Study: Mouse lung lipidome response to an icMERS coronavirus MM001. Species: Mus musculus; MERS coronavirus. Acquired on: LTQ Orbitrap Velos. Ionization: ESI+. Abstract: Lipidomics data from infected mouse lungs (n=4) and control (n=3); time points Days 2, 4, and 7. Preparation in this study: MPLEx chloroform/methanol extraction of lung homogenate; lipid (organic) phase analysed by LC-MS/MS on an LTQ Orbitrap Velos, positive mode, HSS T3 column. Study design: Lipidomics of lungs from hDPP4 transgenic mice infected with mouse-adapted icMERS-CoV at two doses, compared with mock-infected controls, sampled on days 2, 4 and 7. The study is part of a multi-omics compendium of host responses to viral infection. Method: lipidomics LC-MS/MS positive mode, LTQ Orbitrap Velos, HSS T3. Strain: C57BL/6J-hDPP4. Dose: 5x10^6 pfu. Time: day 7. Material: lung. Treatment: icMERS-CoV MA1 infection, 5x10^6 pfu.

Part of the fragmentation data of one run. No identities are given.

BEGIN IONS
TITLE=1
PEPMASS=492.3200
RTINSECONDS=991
392.8706 7
475.3684 34
483.9704 100
END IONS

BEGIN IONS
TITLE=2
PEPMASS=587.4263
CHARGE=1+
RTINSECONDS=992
504.3414 5
511.5451 6
523.2358 6
524.6687 6
528.4587 13
529.4765 100
530.4324 5
531.3497 8
542.5020 6
551.5889 7
555.6191 6
569.5607 57
570.5630 34
579.0833 22
END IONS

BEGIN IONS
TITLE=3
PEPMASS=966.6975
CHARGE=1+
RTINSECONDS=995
117.0912 18
131.0703 8
133.0860 100
175.0965 4
177.1120 25
END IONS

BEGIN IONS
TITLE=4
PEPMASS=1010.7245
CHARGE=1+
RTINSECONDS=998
113.0597 5
117.0912 21
131.0702 8
133.0860 100
177.1122 18
END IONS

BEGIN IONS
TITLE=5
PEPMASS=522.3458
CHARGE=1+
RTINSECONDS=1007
184.0733 5
361.2735 6
383.2564 5
401.2665 4
463.2214 16
481.2323 100
END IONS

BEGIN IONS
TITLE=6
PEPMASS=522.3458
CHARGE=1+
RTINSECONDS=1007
339.3308 14
419.2880 4
463.2876 100
466.5659 6
481.2999 89
506.3663 79
507.5163 17
515.8692 10
END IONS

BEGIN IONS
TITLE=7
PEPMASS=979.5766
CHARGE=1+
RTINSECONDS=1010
337.3866 4
361.3722 6
460.3873 7
478.4304 49
484.4052 15
502.4006 100
END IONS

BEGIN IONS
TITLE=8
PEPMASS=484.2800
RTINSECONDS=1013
269.3235 18
287.3183 28
330.3720 8
441.3710 100
465.4542 8
466.4281 7
END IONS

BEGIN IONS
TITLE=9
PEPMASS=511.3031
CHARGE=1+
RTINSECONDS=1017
187.2238 6
228.2906 14
339.4085 27
435.3316 10
438.7721 12
451.4198 8
452.1215 6
453.3898 21
454.0409 6
458.5169 7
465.3801 7
466.4162 30
467.7459 15
469.7414 27
475.4604 29
476.4236 9
479.3723 10
493.4618 100
494.5422 29
502.6970 43
503.3413 19
505.4438 13
END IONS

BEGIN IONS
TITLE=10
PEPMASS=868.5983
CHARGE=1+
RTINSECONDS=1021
117.0912 5
121.0648 20
131.0701 11
133.0859 100
135.0802 6
147.0804 18
149.0959 10
163.1114 7
165.0908 15
175.0965 5
177.1118 19
184.0733 15
191.1065 6
193.1221 5
209.1168 4
261.2211 69
287.2369 7
303.2668 4
305.2473 66
END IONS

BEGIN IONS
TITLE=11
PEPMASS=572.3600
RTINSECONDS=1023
184.0850 24
185.0836 7
553.4663 54
554.4666 100
555.5320 12
END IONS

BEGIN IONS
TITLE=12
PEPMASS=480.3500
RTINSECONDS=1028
104.1072 100
124.9999 5
184.0733 27
339.2802 4
END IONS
